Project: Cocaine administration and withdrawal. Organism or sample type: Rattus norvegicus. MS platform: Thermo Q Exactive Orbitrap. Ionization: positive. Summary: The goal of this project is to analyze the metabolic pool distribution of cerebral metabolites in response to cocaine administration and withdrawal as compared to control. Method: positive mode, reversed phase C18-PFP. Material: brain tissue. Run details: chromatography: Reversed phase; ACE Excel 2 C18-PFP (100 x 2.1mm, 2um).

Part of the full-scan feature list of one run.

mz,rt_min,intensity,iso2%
924.6,0.62,5.7e4,-
979.1,0.62,5.7e4,-
865.8,0.62,5.5e4,-
791.5,0.62,5.5e4,-
871.0,0.62,5.4e4,-
812.6,0.62,5.4e4,-
549.6,0.62,5.3e4,-
709.8,0.62,5.3e4,-
955.5,0.62,5.2e4,-
852.4,0.62,5.1e4,-
748.7,0.62,5.1e4,-
999.6,0.62,5.1e4,-
574.0,0.62,5.0e4,-
950.0,0.62,4.9e4,-
570.0,0.62,4.9e4,-
883.2,0.62,4.8e4,-
900.5,0.62,4.8e4,-
551.7,0.62,4.7e4,-
959.4,0.62,4.7e4,-
820.8,0.62,4.6e4,-
542.8,0.62,4.6e4,-
889.2,0.62,4.6e4,-
803.2,0.62,4.6e4,-
640.4,0.62,4.5e4,-
626.9,0.62,4.5e4,-
558.3,0.62,4.5e4,-
882.7,0.62,4.5e4,-
519.3,0.62,4.4e4,-
912.7,0.62,4.4e4,-
623.8,0.62,4.3e4,-
539.1,0.62,4.3e4,-
763.5,0.62,4.2e4,-
786.3,0.62,4.2e4,-
984.5,0.62,4.2e4,-
940.4,0.62,4.1e4,-
196.1,0.62,4.1e4,-
778.1,0.62,4.1e4,-
570.9,0.62,4.0e4,-
532.7,0.62,4.0e4,-
200.1,0.62,4.0e4,-
800.5,0.62,3.9e4,-
568.8,0.62,3.9e4,-
880.2,0.62,3.9e4,-
651.8,0.62,3.8e4,-
777.2,0.62,3.8e4,-
662.0,0.62,3.8e4,-
717.0,0.62,3.7e4,-
554.7,0.62,3.5e4,-
885.5,0.62,3.5e4,-
584.6,0.62,3.4e4,-
654.6,0.62,3.4e4,-
692.6,0.62,3.3e4,-
585.8,0.62,3.2e4,-
836.6,0.63,1.1e5,-
891.1,0.63,1.1e5,-
883.8,0.63,1.0e5,-
280.8,0.63,9.9e4,-
961.1,0.63,9.8e4,-
842.5,0.63,9.8e4,-
348.9,0.63,9.7e4,-
877.6,0.63,9.6e4,-
933.3,0.63,9.6e4,-
310.8,0.63,9.1e4,-
905.9,0.63,9.1e4,-
819.0,0.63,9.0e4,-
931.3,0.63,9.0e4,-
612.9,0.63,8.6e4,-
937.1,0.63,8.5e4,-
796.3,0.63,8.3e4,-
968.9,0.63,8.2e4,-
838.5,0.63,7.9e4,-
680.8,0.63,7.8e4,-
944.9,0.63,7.7e4,-
793.0,0.63,7.7e4,-
951.5,0.63,7.5e4,-
887.5,0.63,7.4e4,-
957.7,0.63,7.3e4,-
848.8,0.63,7.3e4,-
963.0,0.63,7.3e4,-
985.2,0.63,7.2e4,-
822.6,0.63,7.2e4,-
685.0,0.63,7.1e4,-
981.4,0.63,7.1e4,-
926.3,0.63,7.0e4,-
705.8,0.63,7.0e4,-
778.9,0.63,6.9e4,-
756.9,0.63,6.8e4,-
869.4,0.63,6.8e4,-
656.5,0.63,6.7e4,-
880.7,0.63,6.7e4,-
681.8,0.63,6.6e4,-
653.3,0.63,6.5e4,-
780.3,0.63,6.4e4,-
699.7,0.63,6.3e4,-
903.2,0.63,6.3e4,-
835.4,0.63,6.3e4,-
918.1,0.63,6.3e4,-
997.6,0.63,6.2e4,-
907.5,0.63,6.2e4,-
651.1,0.63,6.1e4,-
806.7,0.63,6.1e4,-
828.9,0.63,6.1e4,-
673.3,0.63,6.1e4,-
759.5,0.63,6.0e4,-
711.2,0.63,6.0e4,-
521.0,0.63,5.9e4,-
766.7,0.63,5.9e4,-
677.1,0.63,5.8e4,-
943.3,0.63,5.8e4,-
801.5,0.63,5.8e4,-
694.1,0.63,5.7e4,-
703.8,0.63,5.6e4,-
523.0,0.63,5.6e4,-
910.6,0.63,5.6e4,-
804.9,0.63,5.5e4,-
447.0,0.63,5.5e4,-
745.1,0.63,5.5e4,-
805.7,0.63,5.5e4,-
683.8,0.63,5.4e4,-
725.6,0.63,5.4e4,-
855.3,0.63,5.4e4,-
846.9,0.63,5.4e4,-
996.3,0.63,5.3e4,-
689.7,0.63,5.3e4,-
740.8,0.63,5.3e4,-
568.2,0.63,5.3e4,-
484.6,0.63,5.3e4,-
847.7,0.63,5.3e4,-
708.4,0.63,5.2e4,-
772.8,0.63,5.2e4,-
585.5,0.63,5.1e4,-
622.1,0.63,5.1e4,-
644.8,0.63,5.1e4,-
751.2,0.63,5.1e4,-
966.8,0.63,5.1e4,-
624.9,0.63,5.1e4,-
734.5,0.63,5.0e4,-
863.5,0.63,4.9e4,-
879.7,0.63,4.8e4,-
872.9,0.63,4.8e4,-
789.1,0.63,4.8e4,-
690.3,0.63,4.8e4,-
858.4,0.63,4.8e4,-
773.6,0.63,4.8e4,-
490.6,0.63,4.8e4,-
556.0,0.63,4.8e4,-
929.5,0.63,4.8e4,-
770.7,0.63,4.7e4,-
864.4,0.63,4.7e4,-
824.5,0.63,4.6e4,-
735.3,0.63,4.6e4,-
538.0,0.63,4.6e4,-
959.9,0.63,4.6e4,-
853.8,0.63,4.6e4,-
829.5,0.63,4.6e4,-
865.3,0.63,4.6e4,-
727.7,0.63,4.5e4,-
821.3,0.63,4.5e4,-
578.0,0.63,4.5e4,-
722.2,0.63,4.4e4,-
701.8,0.63,4.2e4,-
593.7,0.63,4.1e4,-
995.5,0.63,4.1e4,-
665.6,0.63,4.1e4,-
702.8,0.63,4.1e4,-
709.2,0.63,4.0e4,-
590.9,0.63,4.0e4,-
721.0,0.63,3.9e4,-
827.8,0.63,3.8e4,-
715.4,0.63,3.8e4,-
608.0,0.63,3.8e4,-
530.2,0.63,3.7e4,-
815.3,0.63,3.6e4,-
775.9,0.63,3.6e4,-
468.7,0.63,3.6e4,-
669.4,0.63,3.6e4,-
643.8,0.63,3.5e4,-
868.6,0.63,3.5e4,-
810.4,0.63,3.5e4,-
642.1,0.63,3.4e4,-
164.1,0.63,1.1e5,-
842.9,0.63,7.9e4,-
987.5,0.63,7.4e4,-
977.7,0.63,6.9e4,-
930.3,0.63,6.6e4,-
846.6,0.63,6.0e4,-
952.9,0.63,6.0e4,-
853.3,0.63,5.8e4,-
886.3,0.63,5.4e4,-
992.0,0.63,5.0e4,-
725.1,0.63,4.7e4,-
984.1,0.63,4.6e4,-
948.6,0.63,4.5e4,-
112.1,0.63,4.5e4,-
922.8,0.63,4.3e4,-
741.6,0.63,4.1e4,-
718.7,0.63,3.5e4,-
795.9,0.63,3.5e4,-
965.5,0.63,3.3e4,-
972.6,0.63,3.2e4,-
676.0,0.63,3.2e4,-
970.7,0.63,3.2e4,-
215.1,0.64,1.3e5,-
318.2,0.64,1.1e5,-
165.0,0.64,6.5e4,-
985.6,0.64,4.7e4,-
201.1,0.64,3.9e4,-
134.2,0.65,1.4e5,-
222.1,0.65,1.3e5,-
133.2,0.65,1.3e5,-
340.8,0.65,9.5e4,-
312.7,0.65,9.3e4,-
337.1,0.65,8.6e4,-
438.8,0.65,6.9e4,-
187.1,0.65,6.5e4,-
238.1,0.65,6.4e4,-
126.1,0.65,5.8e4,-
902.2,0.65,4.6e4,-
683.3,0.65,3.7e4,-
231.0,0.65,3.7e4,-
304.8,0.65,3.7e4,-
313.7,0.65,6.2e4,-
431.1,0.65,4.5e4,-
910.1,0.65,4.3e4,-
848.3,0.65,3.2e4,-
299.2,0.66,4.4e4,-
370.9,0.66,4.1e4,-
886.8,0.66,3.7e4,-
980.8,0.66,3.2e4,-
386.1,0.66,3.1e4,-
273.0,0.67,1.4e5,-
362.7,0.67,9.4e4,-
306.0,0.67,8.8e4,-
269.3,0.67,5.8e4,-
428.3,0.67,3.1e4,-
208.2,0.67,1.5e5,-
327.1,0.67,1.5e5,-
207.7,0.67,1.4e5,-
130.1,0.67,9.5e4,-
249.1,0.67,8.9e4,-
180.1,0.67,8.1e4,-
333.2,0.67,7.1e4,-
265.1,0.68,1.2e5,-
174.2,0.68,9.1e4,-
242.1,0.68,6.0e4,-
355.9,0.68,3.9e4,-
319.9,0.68,1.1e5,-
378.1,0.68,8.5e4,-
188.1,0.68,8.0e4,-
481.9,0.68,7.4e4,-
343.8,0.68,5.1e4,-
245.9,0.68,4.8e4,-
243.1,0.68,3.6e4,-
465.7,0.69,1.3e5,-
183.1,0.69,1.2e5,-
357.0,0.69,1.2e5,-
332.1,0.69,9.6e4,-
367.7,0.69,9.6e4,-
383.6,0.69,8.4e4,-
342.9,0.69,8.2e4,-
472.7,0.69,7.7e4,22
374.9,0.69,6.6e4,-
339.1,0.69,6.2e4,-
458.6,0.69,6.0e4,-
268.1,0.69,5.2e4,-
358.9,0.69,4.3e4,-
376.5,0.69,4.0e4,-
393.9,0.69,3.8e4,-
181.0,0.70,1.1e5,-
202.0,0.70,1.1e5,-
302.1,0.70,1.0e5,-
159.1,0.70,8.9e4,-
197.0,0.70,8.4e4,-
261.1,0.70,7.9e4,-
352.8,0.70,7.3e4,-
538.6,0.70,7.2e4,-
214.1,0.70,5.7e4,-
344.9,0.70,4.9e4,-
114.2,0.70,4.3e4,-
206.1,0.70,3.8e4,-
489.9,0.71,1.1e5,-
247.2,0.71,9.3e4,-
489.2,0.71,8.4e4,-
131.1,0.71,7.0e4,-
190.1,0.71,6.1e4,-
432.1,0.71,3.8e4,-
782.0,0.71,1.0e5,-
402.9,0.71,8.2e4,-
304.2,0.71,5.3e4,-
123.3,0.71,4.9e4,-
255.1,0.71,4.4e4,-
528.8,0.71,3.4e4,-
666.8,0.72,1.5e5,-
194.9,0.72,1.1e5,-
195.9,0.72,1.1e5,-
699.1,0.72,7.9e4,-
182.0,0.72,7.7e4,-
786.5,0.72,6.5e4,-
648.8,0.72,5.8e4,-
716.0,0.72,5.0e4,-
403.9,0.72,4.2e4,-
161.2,0.72,3.8e4,-
342.3,0.72,3.5e4,-
698.2,0.73,5.7e4,-
374.2,0.73,5.6e4,-
165.1,0.73,4.1e4,-
303.1,0.73,3.6e4,-
457.3,0.73,1.1e5,-
218.9,0.73,1.0e5,-
503.8,0.73,1.0e5,-
498.7,0.73,4.6e4,-
271.6,0.73,4.1e4,-
813.2,0.73,3.7e4,-
958.0,0.73,3.2e4,-
177.0,0.74,1.4e5,-
206.9,0.74,1.3e5,-
799.5,0.74,1.1e5,-
208.9,0.74,7.3e4,-
472.2,0.74,7.3e4,-
239.1,0.74,6.9e4,-
978.9,0.74,3.6e4,-
796.9,0.74,3.6e4,-
572.4,0.74,4.0e4,-
410.1,0.74,3.7e4,-
229.1,0.74,3.7e4,-
620.0,0.75,8.8e4,-
126.1,0.75,8.6e4,-
961.3,0.75,3.5e4,-
846.7,0.76,9.5e4,-
863.8,0.76,6.8e4,-
161.2,0.76,4.3e4,-
427.1,0.76,3.4e4,-
602.7,0.77,9.0e4,-
220.1,0.77,4.0e4,-
385.2,0.77,3.2e4,-
218.2,0.77,3.2e4,-
238.1,0.77,1.1e5,-
266.1,0.77,9.7e4,-
235.2,0.77,8.6e4,-
236.1,0.77,3.1e4,-
311.2,0.78,6.1e4,-
758.1,0.78,5.8e4,-
189.2,0.78,5.6e4,-
199.1,0.78,4.3e4,-
369.9,0.78,4.0e4,-
352.9,0.79,6.2e4,16
776.8,0.79,4.0e4,-
315.1,0.79,3.7e4,-
527.6,0.79,3.7e4,-
400.0,0.79,3.2e4,-
525.1,0.79,1.3e5,-
606.7,0.79,5.5e4,-
526.8,0.79,5.1e4,-
562.1,0.79,4.7e4,-
491.8,0.79,3.7e4,-
428.7,0.80,8.8e4,-
309.0,0.80,5.5e4,-
564.6,0.81,3.4e4,-
678.9,0.81,1.5e5,-
171.2,0.81,1.4e5,-
602.9,0.81,7.4e4,-
348.9,0.81,5.9e4,-
594.0,0.81,4.3e4,-
276.3,0.81,3.4e4,-
203.1,0.82,9.7e4,-
486.1,0.82,8.2e4,-
503.8,0.82,5.1e4,-
672.1,0.82,3.7e4,-
365.3,0.82,3.6e4,-
810.0,0.83,8.0e4,-
577.3,0.83,5.2e4,-
649.5,0.83,3.6e4,-
472.9,0.83,3.5e4,-
322.9,0.83,3.4e4,-
319.8,0.84,3.8e4,-
123.1,0.85,1.2e5,-
184.4,0.85,5.2e4,-
212.2,0.85,6.6e4,-
192.1,0.85,6.2e4,-
295.1,0.85,3.6e4,28
246.2,0.85,3.6e4,-
134.2,0.86,3.4e4,-
135.1,0.87,1.1e5,-
251.1,0.87,5.9e4,-
167.1,0.87,4.5e4,-
206.1,0.87,4.0e4,-
322.0,0.87,3.7e4,-
149.1,0.87,3.3e4,-
351.2,0.87,5.8e4,-
129.2,0.88,9.1e4,-
130.2,0.88,8.2e4,-
648.7,0.89,8.7e4,-
764.7,0.89,6.6e4,15
267.1,0.89,1.2e5,-
683.2,0.89,7.3e4,-
249.1,0.90,9.6e4,-
143.2,0.90,4.6e4,-
337.1,0.90,3.9e4,-
416.8,0.91,6.5e4,8
433.9,0.92,1.3e5,5
